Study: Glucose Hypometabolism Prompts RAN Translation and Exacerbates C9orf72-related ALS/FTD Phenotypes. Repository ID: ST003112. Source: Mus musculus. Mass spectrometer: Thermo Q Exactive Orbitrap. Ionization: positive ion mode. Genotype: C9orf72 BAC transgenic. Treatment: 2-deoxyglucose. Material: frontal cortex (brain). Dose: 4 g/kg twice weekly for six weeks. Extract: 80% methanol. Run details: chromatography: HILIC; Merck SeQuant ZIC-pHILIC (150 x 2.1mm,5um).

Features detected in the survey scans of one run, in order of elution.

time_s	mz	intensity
312	136.055	1.2e5
312	586.151	7.7e4
312	185.114	3.7e4
312	71.012	3.0e4
313	565.167	3.5e5
313	119.034	9.0e4
313	564.170	8.6e4
313	124.039	7.8e4
313	588.151	7.7e4
313	840.247	7.5e4
313	250.179	5.9e4
313	133.048	3.2e4
313	109.076	2.8e4
315	268.079	4.5e5
315	257.112	8.9e4
315	135.053	3.2e4
315	175.118	2.5e4
316	144.174	1.1e5
316	350.093	9.6e4
316	514.191	9.0e4
316	164.055	6.6e4
317	268.075	4.2e5
317	271.110	3.2e5
317	587.148	2.4e5
317	112.087	2.4e5
317	407.097	1.8e5
317	573.145	9.3e4
317	187.122	8.8e4
317	230.139	7.8e4
318	134.117	2.4e5
318	268.219	1.4e5
318	136.055	1.3e5
318	178.071	8.7e4
318	268.190	7.0e4
318	198.168	5.9e4
319	268.139	1.2e5
319	267.989	9.2e4
319	73.028	9.1e4
319	145.133	7.6e4
319	210.087	7.4e4
319	230.211	7.3e4
319	194.084	6.1e4
319	275.102	6.1e4
319	182.144	5.6e4
319	79.989	3.2e4
321	250.051	1.3e5
321	366.071	1.2e5
321	173.136	1.0e5
321	119.035	9.9e4
321	225.167	9.4e4
321	172.115	8.8e4
321	222.148	6.8e4
321	684.200	5.6e4
321	138.068	5.5e4
321	252.195	5.3e4
321	219.174	3.1e4
322	293.102	1.5e5
322	112.050	1.2e5
322	390.087	9.4e4
322	112.112	8.3e4
322	198.127	4.6e4
323	258.108	2.0e5
323	223.107	4.7e4
323	537.164	3.9e4
323	238.170	3.5e4
324	146.117	3.7e5
324	270.146	2.7e5
324	108.068	8.8e4
324	388.052	4.4e4
324	174.185	4.3e4
324	252.158	4.3e4
324	164.081	4.1e4
324	126.102	4.1e4
324	245.149	4.0e4
324	143.125	4.0e4
324	190.107	3.8e4
325	229.154	4.7e5
325	347.148	2.8e5
325	129.102	7.1e4
325	301.139	7.0e4
325	132.076	4.4e4
325	158.081	4.2e4
325	183.148	4.0e4
325	224.127	3.7e4
327	276.179	1.7e5
327	202.122	9.8e4
327	316.160	7.4e4
327	371.079	4.6e4
327	537.675	4.3e4
327	142.159	4.2e4
327	239.138	3.7e4
328	115.069	2.9e5
328	266.195	2.1e5
328	213.123	6.7e4
328	125.090	4.4e4
328	158.043	3.8e4
328	494.016	3.7e4
328	178.085	2.9e4
328	208.169	2.5e4
329	74.096	3.5e5
329	196.096	3.1e5
329	128.953	2.9e5
329	136.056	2.6e5
329	536.163	7.6e4
329	610.182	5.7e4
329	228.195	4.5e4
329	204.195	3.4e4
329	168.138	3.0e4
329	508.323	2.9e4
329	709.944	2.9e4
329	731.957	2.9e4
329	210.169	2.9e4
329	170.153	2.7e4
329	168.113	2.7e4
329	842.021	2.6e4
330	381.161	2.5e5
330	104.992	8.2e4
330	144.927	7.0e4
330	371.166	5.0e4
330	253.127	3.5e4
330	163.086	3.1e4
330	377.227	2.7e4
330	200.127	2.6e4
332	249.120	3.4e5
332	270.154	9.6e4
332	168.065	6.4e4
332	239.009	3.3e4
332	250.142	3.0e4
332	194.153	2.6e4
332	154.097	2.5e4
333	168.946	3.4e4
333	797.493	3.4e4
333	267.198	2.8e4
333	173.078	2.7e4
334	114.061	3.5e5
334	199.122	1.2e5
334	146.110	7.1e4
334	274.164	5.6e4
334	258.148	4.1e4
334	134.096	4.1e4
334	172.112	2.7e4
334	253.117	2.6e4
334	225.195	2.5e4
335	115.086	1.4e5
335	188.127	5.6e4
335	179.125	5.1e4
337	114.078	5.8e4
337	289.046	4.9e4
337	179.117	4.3e4
337	112.039	3.0e4
337	172.075	2.9e4
337	612.180	2.7e4
337	152.081	2.5e4
338	114.069	4.1e5
338	114.060	1.9e5
338	115.072	7.7e4
338	254.174	7.6e4
338	114.053	7.1e4
338	271.092	6.1e4
338	76.039	3.7e4
338	211.126	3.3e4
338	567.025	3.1e4
338	157.169	3.1e4
338	290.268	2.9e4
338	709.442	2.8e4
338	118.065	2.7e4
339	249.106	3.7e5
339	86.071	1.1e5
339	271.172	8.7e4
339	147.114	6.2e4
339	212.148	5.3e4
339	231.144	4.0e4
339	173.116	3.3e4
339	797.995	3.2e4
339	180.129	3.1e4
339	195.148	2.7e4
339	111.091	2.6e4
341	177.074	3.0e5
341	155.092	2.4e5
341	152.022	2.3e5
341	186.091	1.3e5
341	210.133	1.2e5
341	87.044	9.0e4
341	169.133	4.4e4
341	179.994	3.7e4
341	218.050	3.4e4
341	294.036	3.4e4
341	197.128	2.6e4
342	178.122	4.4e5
342	170.096	3.3e5
342	163.123	9.6e4
342	217.014	6.5e4
342	158.029	6.4e4
342	203.138	6.1e4
342	253.060	6.0e4
342	170.117	5.5e4
342	233.149	4.8e4
342	205.063	4.1e4
342	162.008	3.5e4
342	219.012	3.4e4
